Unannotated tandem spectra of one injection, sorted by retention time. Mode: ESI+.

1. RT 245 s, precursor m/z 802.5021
big peaks [50-100%]: 796.5472; 661.4822
mid-size peaks [10-50%]: 184.0731; 784.5474
small peaks [0-10%]: 744.4670; 768.5472; 778.5252; 737.4735; 643.4756; 637.4840

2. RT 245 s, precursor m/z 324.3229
big peaks [50-100%]: 149.1308; 57.0736; 135.1151; 69.0737
mid-size peaks [10-50%]: 67.0552; 109.1022; 307.2922; 223.1022; 130.1577; 83.0881

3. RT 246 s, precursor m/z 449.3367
big peaks [50-100%]: 415.3565
mid-size peaks [10-50%]: 59.0636; 184.0731; 413.2681; 391.2859; 415.2140
small peaks [0-10%]: 449.3385; 397.3438; 379.3402; 324.3321; 279.1520; 391.1669; 175.1133

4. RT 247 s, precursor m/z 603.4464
big peaks [50-100%]: 415.3576
mid-size peaks [10-50%]: 603.4491; 449.3390; 184.0726; 449.4149; 413.2701
small peaks [0-10%]: 448.9987; 349.3241; 59.0644; 449.3123; 391.3008; 397.3498; 311.0115; 265.2615; 506.3712; 449.0297; 213.1643; 415.2123

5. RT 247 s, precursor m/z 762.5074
big peaks [50-100%]: 762.5060; 742.5085
mid-size peaks [10-50%]: 744.5188; 621.4882
small peaks [0-10%]: 184.0723; 603.4943; 684.4601; 399.2531; 601.4891

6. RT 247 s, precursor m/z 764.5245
big peaks [50-100%]: 764.5229
mid-size peaks [10-50%]: 762.5074; 184.0728; 742.5108
small peaks [0-10%]: 623.4758; 621.4881; 706.4404; 744.5044; 744.5359; 603.5037; 746.5361; 746.4950; 399.2545; 746.4668; 385.2730; 373.2007; 401.2650; 762.4006

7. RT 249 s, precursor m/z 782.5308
big peaks [50-100%]: 782.5368
mid-size peaks [10-50%]: 184.0733; 764.5226
small peaks [0-10%]: 738.4966; 623.4930; 401.2689; 641.4944; 597.4854; 748.5283; 746.5093; 542.2864; 780.0658

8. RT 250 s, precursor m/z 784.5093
big peaks [50-100%]: 766.5336; 782.5342
mid-size peaks [10-50%]: 184.0731; 625.4849
small peaks [0-10%]: 764.5222; 643.4929; 748.4974; 708.4614; 607.4707; 185.0769; 585.4513; 341.3062

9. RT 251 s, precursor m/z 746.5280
big peaks [50-100%]: 746.5292
mid-size peaks [10-50%]: 184.0728; 401.3410
small peaks [0-10%]: 605.4771; 383.3318; 371.0553; 371.3170; 728.4752; 365.3235; 728.4290; 401.1933; 728.5159; 496.3352; 313.2731; 185.0755; 386.3126; 401.3021

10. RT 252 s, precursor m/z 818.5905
big peaks [50-100%]: 818.5839
mid-size peaks [10-50%]: 800.5797; 184.0733
small peaks [0-10%]: 746.5257; 635.4645; 759.4576; 816.0027; 605.4791; 677.4806; 782.5536

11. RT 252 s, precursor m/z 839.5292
big peaks [50-100%]: 820.5488
mid-size peaks [10-50%]: 184.0732; 821.5474
small peaks [0-10%]: 698.5066; 781.5186; 185.0759; 780.4759; 803.5198; 680.4991; 802.5868; 805.5573; 761.4736

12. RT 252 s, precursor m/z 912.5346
big peaks [50-100%]: 839.5592
mid-size peaks [10-50%]: 821.5485
small peaks [0-10%]: 184.0732; 854.5541; 820.5468; 876.5388; 698.5063; 838.5514

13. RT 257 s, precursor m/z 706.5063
big peaks [50-100%]: 343.2272; 399.3251; 364.2613
mid-size peaks [10-50%]: 565.4597; 184.0726; 381.3157; 399.2516
small peaks [0-10%]: 440.1806; 266.2842; 688.4216; 227.1776; 269.1894; 671.4848; 279.2687; 313.2757; 653.4789; 438.3017; 688.4723

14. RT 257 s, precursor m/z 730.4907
big peaks [50-100%]: 730.4998; 706.4672
mid-size peaks [10-50%]: 367.2473; 589.4828
small peaks [0-10%]: 293.2117; 364.2610; 184.0728; 343.2273; 712.4957; 313.2756; 565.4680; 672.4490; 429.2032; 418.2359; 279.2687

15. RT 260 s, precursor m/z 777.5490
big peaks [50-100%]: 756.5367
mid-size peaks [10-50%]: 777.5522; 759.5543; 184.0731; 618.5182
small peaks [0-10%]: 743.5375

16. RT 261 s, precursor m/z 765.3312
big peaks [50-100%]: 606.4485; 765.3300
mid-size peaks [10-50%]: 445.0206; 427.0114; 184.0728; 588.4489; 606.3885
small peaks [0-10%]: 624.4892; 352.2529; 217.0188; 185.0749; 606.3213; 571.2960; 334.2353; 342.9179; 412.0514; 747.5161; 324.9084

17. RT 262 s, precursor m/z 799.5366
big peaks [50-100%]: 781.5577
mid-size peaks [10-50%]: 184.0733
small peaks [0-10%]: 766.5194; 185.0764; 765.5283; 780.5535; 658.5112

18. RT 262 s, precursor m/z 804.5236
big peaks [50-100%]: 799.5620; 184.0730; 781.5536
mid-size peaks [10-50%]: 786.5225; 663.4985
small peaks [0-10%]: 745.4495; 802.0244; 645.4875; 621.4507; 185.0764

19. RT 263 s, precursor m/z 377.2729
big peaks [50-100%]: 377.2733
mid-size peaks [10-50%]: 356.3549; 274.9739; 256.9633
small peaks [0-10%]: 339.3480; 339.3275; 184.0635; 59.0517

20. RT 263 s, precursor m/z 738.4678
big peaks [50-100%]: 738.4718
mid-size peaks [10-50%]: 377.2724; 597.4493; 720.4664
small peaks [0-10%]: 274.9750; 395.2816; 184.0727; 377.3448; 341.3027; 239.1458; 256.9697; 377.3127; 377.2345; 331.1914; 357.2538; 356.3194; 356.3359; 339.3253

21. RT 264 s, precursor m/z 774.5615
big peaks [50-100%]: 774.5579; 756.5542
mid-size peaks [10-50%]: 184.0735; 772.5495
small peaks [0-10%]: 740.5234

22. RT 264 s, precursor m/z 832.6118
big peaks [50-100%]: 820.5500
mid-size peaks [10-50%]: 184.0732; 774.5587; 756.5485
small peaks [0-10%]: 802.5842

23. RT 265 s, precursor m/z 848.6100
big peaks [50-100%]: 834.5848; 790.5586
mid-size peaks [10-50%]: 184.0728; 772.5450; 756.5542; 830.5663
small peaks [0-10%]: 834.5086; 800.5760; 820.5499; 832.5633; 678.4656; 816.5643; 754.5401; 774.5544; 775.4568

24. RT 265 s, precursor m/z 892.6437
big peaks [50-100%]: 866.5873
mid-size peaks [10-50%]: 848.5721; 834.5856; 184.0723; 790.5591
small peaks [0-10%]: 772.5409; 756.5536; 830.5637; 807.5125

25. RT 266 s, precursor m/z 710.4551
big peaks [50-100%]: 312.3259
mid-size peaks [10-50%]: 429.3718
small peaks [0-10%]: 184.0788; 371.0537; 507.3598; 506.3481; 311.3531; 393.3560; 334.1774; 411.3570

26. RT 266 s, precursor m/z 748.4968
big peaks [50-100%]: 720.4600
mid-size peaks [10-50%]: 748.4945; 184.0724
small peaks [0-10%]: 312.3274; 573.4887; 607.4760; 714.5099; 359.2220; 730.4954; 454.2012; 429.3755; 630.4080; 730.5315; 589.4778; 507.4021; 622.4896; 579.4337; 710.4642

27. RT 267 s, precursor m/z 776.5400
big peaks [50-100%]: 758.5536
mid-size peaks [10-50%]: 617.5147; 184.0730; 748.5192; 635.5208
small peaks [0-10%]: 720.4611; 740.5251; 185.0762; 757.5547; 277.2163; 519.4406; 186.0776

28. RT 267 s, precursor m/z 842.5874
big peaks [50-100%]: 842.5866
mid-size peaks [10-50%]: 824.5799; 184.0733; 782.5510
small peaks [0-10%]: 783.4572; 659.4635; 839.9271; 764.5274; 806.5576; 701.5338; 683.5221

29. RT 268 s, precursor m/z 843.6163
big peaks [50-100%]: 825.5836; 184.0731
mid-size peaks [10-50%]: 824.5793
small peaks [0-10%]: 185.0761; 784.4653; 783.4613; 660.4701; 659.4667; 840.9323; 807.5584; 809.5882

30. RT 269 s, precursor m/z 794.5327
big peaks [50-100%]: 794.5281
mid-size peaks [10-50%]: 762.5030; 735.4551; 611.4636; 621.4884
small peaks [0-10%]: 776.5287; 184.0730; 653.4810; 431.2432; 724.4913; 625.5183; 760.5660; 399.2509; 653.5244; 792.0066; 364.2617; 313.2740; 619.5201

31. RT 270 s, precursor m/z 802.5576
big peaks [50-100%]: 802.5611
mid-size peaks [10-50%]: 784.5656; 794.5309; 184.0732
small peaks [0-10%]: 735.4559; 611.4649; 661.4798; 766.5383; 762.5081; 185.0760; 768.5531; 617.5154; 619.4922; 776.4994; 783.5732; 653.5169; 643.5215; 743.4869

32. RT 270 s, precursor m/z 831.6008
big peaks [50-100%]: 184.0733; 802.5632
mid-size peaks [10-50%]: 784.5585; 773.5507; 813.5437; 185.0762; 595.3800; 797.5565; 802.4973
small peaks [0-10%]: 594.3785; 663.4059; 645.3980; 794.5321; 828.9323; 625.3931; 766.5386

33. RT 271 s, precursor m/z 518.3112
big peaks [50-100%]: 436.3119; 394.2986
mid-size peaks [10-50%]: 518.3137; 360.3252; 376.2852; 392.2817
small peaks [0-10%]: 338.3437; 367.3370; 435.3481; 385.3477; 180.9770; 374.2709; 385.2715; 396.3929; 376.3183; 458.2907; 184.0720; 295.1926

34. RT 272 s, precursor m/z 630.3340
big peaks [50-100%]: 570.3162; 436.3079
mid-size peaks [10-50%]: 630.3375; 394.2981; 360.3239; 518.3134; 232.9829; 293.0039; 250.9931; 311.0143; 269.0044
small peaks [0-10%]: 376.2875; 338.3442; 518.4169; 435.3511; 184.0735; 367.3370; 385.3398

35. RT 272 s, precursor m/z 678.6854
big peaks [50-100%]: 339.3447; 340.3482; 678.6856; 570.3171
mid-size peaks [10-50%]: 338.3406; 341.3513; 630.3385; 436.3105; 269.0048; 311.0145; 184.0722
small peaks [0-10%]: 322.3182; 323.3188; 630.4871; 304.3084; 250.9949; 518.3153; 360.3258

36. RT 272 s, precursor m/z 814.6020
big peaks [50-100%]: 796.5491; 184.0735; 780.5550
mid-size peaks [10-50%]: 778.5389; 726.4710
small peaks [0-10%]: 594.3765; 811.9809; 634.4073; 496.3391; 714.4710; 478.3279

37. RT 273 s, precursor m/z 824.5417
big peaks [50-100%]: 806.5626
mid-size peaks [10-50%]: 184.0734; 665.5144; 814.5616
small peaks [0-10%]: 788.5244; 796.5480; 683.5244; 780.5529; 726.4710; 185.0761

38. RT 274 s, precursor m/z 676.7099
big peaks [50-100%]: 338.3423; 339.3458
mid-size peaks [10-50%]: 321.3158
small peaks [0-10%]: 322.3191; 303.3049; 304.3084

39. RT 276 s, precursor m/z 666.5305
big peaks [50-100%]: 666.5292; 531.4051; 613.4807
mid-size peaks [10-50%]: 631.4880; 491.3712; 337.2769; 351.2549; 184.0732; 227.1263
small peaks [0-10%]: 531.3654; 229.1448; 491.4021; 341.2990; 269.1789; 353.2643; 435.3538; 507.3663; 277.2205

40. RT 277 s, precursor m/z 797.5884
big peaks [50-100%]: 772.5482; 184.0734
small peaks [0-10%]: 656.4955; 779.5219; 185.0762; 795.0317; 738.4725

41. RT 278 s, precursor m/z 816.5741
big peaks [50-100%]: 816.5714
mid-size peaks [10-50%]: 184.0736; 798.5591
small peaks [0-10%]: 782.5682; 797.5518; 813.9904; 780.5486; 675.5150; 758.5356; 657.5051

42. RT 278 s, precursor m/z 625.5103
big peaks [50-100%]: 369.3498
mid-size peaks [10-50%]: 625.5134; 536.4355
small peaks [0-10%]: 149.1320; 161.1299; 147.1137; 184.0703; 341.3052; 273.2628; 439.3453; 189.1627; 59.0616; 247.2437; 131.0847

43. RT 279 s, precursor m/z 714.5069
big peaks [50-100%]: 369.3521; 714.5019
mid-size peaks [10-50%]: 625.5302; 573.4824; 184.0714; 625.3787; 573.4431; 573.5195; 625.4968; 243.2119; 341.2962
small peaks [0-10%]: 625.4243; 536.4413; 478.3249; 625.4082; 599.4814; 536.4268; 313.2713

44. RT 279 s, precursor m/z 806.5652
big peaks [50-100%]: 806.5620
mid-size peaks [10-50%]: 794.5314; 788.5563; 735.4568; 184.0727; 611.4629
small peaks [0-10%]: 665.5134; 792.5688; 647.4973; 804.0095

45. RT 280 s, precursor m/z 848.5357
big peaks [50-100%]: 843.5933
mid-size peaks [10-50%]: 184.0727; 825.5828; 840.5729; 830.5696
small peaks [0-10%]: 185.0752; 596.3792; 790.5594; 743.5105; 843.5223

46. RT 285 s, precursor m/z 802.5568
big peaks [50-100%]: 802.5597
mid-size peaks [10-50%]: 784.5522; 768.5539; 780.5273; 184.0732
small peaks [0-10%]: 643.5208; 766.5350; 639.4984; 661.4816; 762.5047; 714.4666; 743.4363; 759.4592; 800.0248; 399.2545; 642.5182

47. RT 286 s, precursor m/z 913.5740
big peaks [50-100%]: 802.5561; 913.5668
mid-size peaks [10-50%]: 784.5557; 768.5555; 184.0732
small peaks [0-10%]: 607.5054; 643.5255; 853.4969

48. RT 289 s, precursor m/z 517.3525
big peaks [50-100%]: 517.3575
mid-size peaks [10-50%]: 59.0624; 184.0713
small peaks [0-10%]: 499.4165; 456.9934; 457.3055; 434.2351; 195.0364; 478.3235; 430.9660; 456.9276; 478.3680; 402.3446; 499.4528; 491.0368; 473.0164; 445.0195; 434.2127

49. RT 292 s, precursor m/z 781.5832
big peaks [50-100%]: 762.5071
mid-size peaks [10-50%]: 184.0728; 640.5007; 399.2529; 621.4872; 763.5124
small peaks [0-10%]: 185.0757; 704.4662; 364.2611; 779.0732; 747.5176; 622.4905; 744.4942

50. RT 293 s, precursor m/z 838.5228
big peaks [50-100%]: 784.5557; 184.0729; 820.5499
mid-size peaks [10-50%]: 697.5044; 780.5231; 779.4828; 804.5563; 679.4987; 341.3058
small peaks [0-10%]: 632.3929; 655.4930; 674.4420; 712.4573; 835.9043; 802.5280; 726.4714; 778.5023; 766.5396

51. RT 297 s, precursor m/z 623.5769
big peaks [50-100%]: 445.3674
mid-size peaks [10-50%]: 393.3842; 375.3740; 623.5822; 417.3738; 605.4794; 184.0735; 427.3602
small peaks [0-10%]: 286.2491; 399.3633; 59.0624; 403.3575; 547.5235; 445.3226; 385.3446; 291.2240; 385.3573; 177.0901

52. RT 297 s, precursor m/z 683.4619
big peaks [50-100%]: 683.4606
mid-size peaks [10-50%]: 623.5038; 59.0638
small peaks [0-10%]: 445.3663; 623.5835; 393.3856; 623.4135; 375.3741; 605.4767; 184.0737; 623.3622; 417.3769; 313.2762; 286.2527; 399.3686; 681.3118; 385.3438; 293.2092

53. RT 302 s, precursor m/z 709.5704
big peaks [50-100%]: 709.5710; 485.3593
mid-size peaks [10-50%]: 59.0622; 445.3670; 463.3793; 521.4310
small peaks [0-10%]: 184.0725; 521.4884; 463.3493; 674.5060; 503.4237; 177.0877; 521.3392; 605.0554; 403.3580; 521.3630; 463.4105; 417.3763

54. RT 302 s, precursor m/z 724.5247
big peaks [50-100%]: 709.5721; 724.5156
mid-size peaks [10-50%]: 485.3597; 184.0728; 709.4682; 445.3622
small peaks [0-10%]: 709.5061; 706.4955; 709.4056; 463.3780; 335.2584; 390.2745; 583.5016; 521.4554; 364.2664; 403.3562; 707.5706; 706.4573

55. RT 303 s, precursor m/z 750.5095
big peaks [50-100%]: 750.5096
mid-size peaks [10-50%]: 738.5071; 609.4891
small peaks [0-10%]: 359.2224; 184.0720; 597.4861; 709.5722; 724.5228; 738.5526; 375.2545; 732.4931; 724.4880; 387.2840; 561.4861; 313.2753; 724.5640; 392.2905; 341.3047

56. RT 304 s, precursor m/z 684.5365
big peaks [50-100%]: 684.5433
mid-size peaks [10-50%]: 339.2888; 615.4955; 351.2542; 493.3893; 227.1270; 633.5090
small peaks [0-10%]: 437.3646; 517.4291; 549.4116; 184.0732; 277.2183; 509.3768; 59.0639; 631.4904; 666.4589; 625.3422; 533.4200

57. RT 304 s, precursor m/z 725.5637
big peaks [50-100%]: 725.5635; 684.5427
mid-size peaks [10-50%]: 615.4997; 684.4131; 339.2903
small peaks [0-10%]: 707.4764; 493.3878; 184.0740; 351.2534; 59.0638; 633.5132; 517.4215; 437.3617; 549.4148; 684.1877; 684.4840; 227.1270; 533.4066

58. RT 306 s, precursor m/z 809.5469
big peaks [50-100%]: 802.5750; 784.5842; 184.0729; 624.5065
mid-size peaks [10-50%]: 791.5447; 623.5015
small peaks [0-10%]: 668.5286; 185.0764; 650.5227; 400.2565; 399.2520; 773.5283; 768.5545; 541.2741; 806.9986; 418.2671; 540.2732; 751.5164

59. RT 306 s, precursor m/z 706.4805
big peaks [50-100%]: 599.5032; 706.4807
mid-size peaks [10-50%]: 343.2266; 364.2585
small peaks [0-10%]: 184.0734; 565.4755; 263.2360; 227.1792; 266.2803; 565.4559

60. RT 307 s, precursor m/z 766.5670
big peaks [50-100%]: 706.4788; 599.5018; 625.5137
mid-size peaks [10-50%]: 748.5216; 184.0741; 706.5365; 364.2629; 706.4276; 385.2727; 343.2261
small peaks [0-10%]: 607.4952; 402.2731; 403.2698; 565.4774; 341.3009; 764.1220; 375.2509; 706.5966

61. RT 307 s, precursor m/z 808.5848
big peaks [50-100%]: 623.5032; 800.5784
mid-size peaks [10-50%]: 184.0731; 790.5393
small peaks [0-10%]: 649.5175; 782.5617; 667.5252; 399.2534; 772.5243; 540.2694

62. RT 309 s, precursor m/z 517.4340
big peaks [50-100%]: 195.0345; 237.0840
mid-size peaks [10-50%]: 460.4097
small peaks [0-10%]: 184.0681; 59.0608; 59.0662; 303.2636

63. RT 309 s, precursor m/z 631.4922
big peaks [50-100%]: 195.0341
mid-size peaks [10-50%]: 237.0802; 517.4371; 517.4692; 184.0704; 517.3473
small peaks [0-10%]: 293.2105; 460.3901; 237.1017; 517.3843; 517.3056; 351.2057

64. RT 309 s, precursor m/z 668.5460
big peaks [50-100%]: 195.0348; 668.5479; 533.4208; 633.5116
mid-size peaks [10-50%]: 237.0812; 493.3876; 615.5023; 631.5103; 339.2908; 184.0727; 460.4097; 517.4359; 631.4821; 631.4503; 351.2547; 609.3160; 615.5290
small peaks [0-10%]: 293.2060

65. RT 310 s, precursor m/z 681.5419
big peaks [50-100%]: 675.5396; 184.0727
mid-size peaks [10-50%]: 681.5432; 668.5438
small peaks [0-10%]: 533.4208; 59.0631; 615.4981; 675.4255; 339.2886; 633.5072; 668.3860; 493.3966; 631.4653; 668.4065; 673.4129; 657.5353; 351.2679; 427.0123

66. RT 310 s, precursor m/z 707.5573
big peaks [50-100%]: 675.5409; 681.5433
mid-size peaks [10-50%]: 184.0724; 707.5497; 668.5356
small peaks [0-10%]: 533.4225; 681.5003; 493.3991; 681.3659; 675.5970; 59.0632; 621.0252; 603.0162; 681.4432; 668.4203; 668.5889; 657.5451; 615.4876

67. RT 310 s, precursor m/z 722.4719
big peaks [50-100%]: 722.4771; 675.5444
mid-size peaks [10-50%]: 681.5407; 707.5624; 184.0725; 359.2208
small peaks [0-10%]: 581.4665; 533.4154; 707.4794; 681.5679; 707.5284; 707.4425; 681.5003; 668.5512; 445.0220; 631.3716; 681.4717; 624.5002

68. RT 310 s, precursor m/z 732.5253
big peaks [50-100%]: 728.5201
mid-size peaks [10-50%]: 184.0726; 722.4774; 675.5428
small peaks [0-10%]: 591.4980; 681.5416; 707.5524; 714.5085; 359.2159; 390.2752; 722.5240; 728.4504; 359.2287

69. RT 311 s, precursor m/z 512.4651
big peaks [50-100%]: 512.4668
mid-size peaks [10-50%]: 492.4137
small peaks [0-10%]: 159.1014; 363.1699; 453.4044; 492.3756; 390.9703; 184.0726; 495.3821; 85.0282; 177.1194; 492.3242; 186.0766; 415.1725; 147.1209; 205.1576; 151.1491; 492.2632

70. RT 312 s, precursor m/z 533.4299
big peaks [50-100%]: 512.4700
mid-size peaks [10-50%]: 492.4022; 533.4220; 59.0634
small peaks [0-10%]: 512.4186; 492.2805; 441.9785; 408.9792; 512.3514; 184.0735; 512.2988; 472.9784; 390.9861

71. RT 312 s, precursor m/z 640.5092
big peaks [50-100%]: 608.4635
mid-size peaks [10-50%]: 605.4774; 313.2743; 293.2109; 184.0741; 367.2471
small peaks [0-10%]: 640.5152; 608.3953; 590.4533; 512.4685; 623.4852; 533.4218

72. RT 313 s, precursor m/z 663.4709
big peaks [50-100%]: 608.4666; 605.4774
mid-size peaks [10-50%]: 293.2115; 313.2731; 640.5126; 367.2493; 590.4539; 184.0735
small peaks [0-10%]: 640.3596; 512.4595; 623.5007; 608.4008; 548.4783; 59.0636; 312.3062; 640.4235; 275.1995; 523.3941

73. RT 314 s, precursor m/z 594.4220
big peaks [50-100%]: 578.4351
mid-size peaks [10-50%]: 184.0724; 337.2699
small peaks [0-10%]: 578.4748; 578.3646; 59.0633; 576.4681

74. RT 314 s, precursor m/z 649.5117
big peaks [50-100%]: 649.5188; 578.4352
mid-size peaks [10-50%]: 594.3775; 631.4877; 184.0728; 594.4231; 293.2144
small peaks [0-10%]: 339.2814; 594.3054; 367.2473; 337.2748; 631.5397; 227.1265; 59.0663; 367.2630; 339.3001; 594.2689; 267.2801

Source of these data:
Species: Rattus norvegicus
Preparation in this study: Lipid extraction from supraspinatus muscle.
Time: 0 days after surgery
Material: supraspinatus muscle
Health: rotator cuff tear
Setting: left shoulder
Title: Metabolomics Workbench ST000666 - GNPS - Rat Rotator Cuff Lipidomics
